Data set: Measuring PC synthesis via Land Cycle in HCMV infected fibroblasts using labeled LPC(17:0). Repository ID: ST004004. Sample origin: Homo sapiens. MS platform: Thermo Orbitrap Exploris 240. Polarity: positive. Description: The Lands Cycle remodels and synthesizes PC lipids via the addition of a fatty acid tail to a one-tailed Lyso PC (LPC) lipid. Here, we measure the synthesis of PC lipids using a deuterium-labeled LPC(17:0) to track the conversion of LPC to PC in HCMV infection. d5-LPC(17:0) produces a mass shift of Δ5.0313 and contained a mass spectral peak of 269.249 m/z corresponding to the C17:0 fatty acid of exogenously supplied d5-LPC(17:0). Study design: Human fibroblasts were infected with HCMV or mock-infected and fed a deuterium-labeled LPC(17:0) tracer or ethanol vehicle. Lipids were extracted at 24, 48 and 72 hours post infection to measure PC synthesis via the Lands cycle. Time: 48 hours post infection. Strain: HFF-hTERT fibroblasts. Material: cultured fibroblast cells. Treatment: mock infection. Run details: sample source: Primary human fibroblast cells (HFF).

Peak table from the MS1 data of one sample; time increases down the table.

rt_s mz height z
365 579.402 4.9e5 1
365 886.558 2.1e5 1
365 425.339 1.5e5 -
365 585.483 1.4e5 1
365 541.446 1.3e5 1
365 891.511 1.2e5 1
365 631.415 1.1e5 -
365 953.704 9.6e4 1
365 546.488 8.9e4 -
365 734.533 8.1e4 -
365 621.386 7.2e4 -
365 426.342 6.9e4 -
365 648.405 6.0e4 -
366 425.362 4.3e5 1
366 650.475 2.4e5 1
366 1022.661 1.8e5 1
366 720.517 1.2e5 1
366 506.420 1.1e5 -
366 969.791 1.1e5 1
366 818.590 8.7e4 -
366 492.389 8.7e4 -
366 1044.642 7.6e4 -
366 338.284 6.8e4 -
366 793.578 5.2e4 -
367 673.527 2.2e5 1
367 769.498 1.2e5 1
367 1243.752 1.1e5 1
367 492.441 8.6e4 -
367 453.225 7.5e4 -
367 773.551 7.4e4 -
367 790.595 7.1e4 -
367 590.433 6.7e4 -
367 784.548 5.8e4 -
367 758.569 5.1e4 -
367 382.171 5.1e4 -
368 719.569 3.2e5 1
368 812.542 3.2e5 1
368 817.498 2.3e5 1
368 490.316 1.2e5 -
368 839.480 9.9e4 -
368 764.543 9.5e4 1
368 791.480 4.9e4 -
368 834.523 4.9e4 -
370 1010.661 1.2e5 1
370 661.528 9.2e4 1
370 887.692 8.8e4 -
370 1032.643 6.9e4 -
370 514.387 6.9e4 -
370 691.538 6.0e4 -
370 632.465 5.1e4 -
371 381.298 1.9e5 -
371 934.639 1.8e5 1
371 1244.784 1.6e5 1
371 359.316 1.1e5 -
371 862.558 8.2e4 1
371 488.467 5.3e4 -
371 1275.736 5.1e4 -
372 775.567 1.3e5 -
372 679.598 1.1e5 1
372 532.436 6.5e4 -
373 865.495 6.1e5 1
373 821.532 5.2e5 1
373 385.274 2.8e5 1
373 803.521 2.0e5 1
373 547.520 2.0e5 1
373 850.250 1.5e5 1
373 933.483 1.3e5 -
373 922.652 8.5e4 1
373 859.477 6.8e4 -
373 869.510 5.8e4 -
373 549.488 5.6e4 -
373 676.491 2.7e5 -
373 268.300 1.7e5 -
373 814.559 1.1e5 -
373 226.253 1.1e5 -
373 478.410 1.1e5 -
373 819.514 1.0e5 -
373 442.301 9.3e4 -
373 445.305 9.2e4 1
373 831.499 4.9e4 1
374 520.436 4.2e5 1
374 774.564 2.9e5 -
374 503.414 2.9e5 -
374 750.564 2.5e5 1
374 790.558 2.1e5 1
374 843.666 9.4e4 -
374 773.532 7.0e4 -
375 1040.672 6.2e5 1
375 1062.654 3.4e5 1
375 1181.751 3.0e5 1
375 1203.733 1.9e5 1
375 795.514 1.6e5 1
375 357.300 8.6e4 -
375 888.574 6.2e4 1
376 507.366 4.2e5 1
376 441.298 3.5e5 -
376 815.562 6.5e4 -
376 337.274 5.4e4 -
377 677.494 1.1e5 1
377 721.585 9.5e4 -
377 783.514 8.3e4 -
377 425.339 6.7e4 -
377 342.272 5.8e4 -
377 879.496 5.6e4 1
377 566.418 5.6e4 -
378 717.554 2.4e5 1
378 900.558 1.6e5 1
378 852.559 1.4e5 1
378 835.532 7.3e4 -
378 786.563 7.2e4 -
378 716.229 7.1e4 -
378 387.289 6.8e4 -
378 736.548 5.8e4 1
378 581.454 5.4e4 -
378 492.389 4.9e4 -
378 840.574 2.3e5 1
378 845.529 1.6e5 1
378 857.514 1.4e5 1
378 722.533 1.4e5 -
378 905.514 1.3e5 1
378 867.512 9.0e4 1
378 799.640 8.2e4 -
378 623.503 7.5e4 1
378 891.511 7.0e4 1
379 864.574 2.3e5 1
379 664.491 1.8e5 1
379 575.503 1.7e5 1
379 869.529 1.6e5 1
379 504.426 1.5e5 1
379 523.340 6.9e4 -
380 876.558 5.2e5 1
380 881.514 5.1e5 1
380 599.503 3.9e5 1
380 804.611 2.8e5 1
380 341.268 2.3e5 -
380 859.532 2.3e5 1
380 903.496 1.7e5 1
380 520.509 1.2e5 -
380 801.583 1.1e5 -
380 1089.670 9.8e4 -
380 544.457 9.4e4 -
380 1131.637 8.7e4 -
380 531.272 7.3e4 -
380 453.394 6.1e4 -
380 796.547 6.0e4 -
381 1090.666 4.2e5 1
381 721.645 3.5e5 1
381 1006.666 2.6e5 1
381 1072.656 2.4e5 1
381 1050.673 2.3e5 1
381 749.532 2.0e5 -
381 1114.647 1.9e5 1
381 1062.632 1.6e5 1
381 313.274 1.6e5 -
381 793.496 1.5e5 1
381 1104.618 1.3e5 1
381 1041.703 1.2e5 -
381 1068.684 9.5e4 -
381 850.615 9.2e4 1
381 1108.629 8.0e4 1
381 1134.674 7.0e4 1
381 687.543 6.8e4 -
381 504.417 6.4e4 -
381 573.492 5.7e4 -
381 861.482 5.6e4 -
381 588.510 5.6e4 -
381 252.269 5.5e4 -
381 455.313 5.4e4 -
382 771.514 4.7e5 1
382 395.350 3.0e5 1
382 766.559 2.3e5 1
382 373.368 1.4e5 -
382 731.521 8.0e4 -
382 705.554 7.7e4 -
382 566.454 5.5e4 -
382 518.405 5.1e4 -
382 697.525 6.3e5 1
382 800.579 2.0e5 -
382 926.574 2.0e5 1
382 816.574 1.7e5 1
382 931.530 1.4e5 1
382 900.600 9.9e4 -
382 531.462 7.1e4 -
382 799.548 6.1e4 -
382 953.512 5.7e4 -
383 878.619 1.4e5 1
383 765.512 9.9e4 1
383 649.519 7.5e4 -
383 536.504 5.0e4 -
384 929.511 4.6e5 1
384 433.331 1.1e5 1
384 986.668 9.0e4 1
384 680.522 5.3e4 -
385 885.548 6.2e5 1
385 997.499 1.1e5 -
385 923.500 5.1e4 -
386 421.365 1.7e5 -
386 578.499 1.5e5 -
386 399.383 7.4e4 -
386 534.452 6.3e4 -
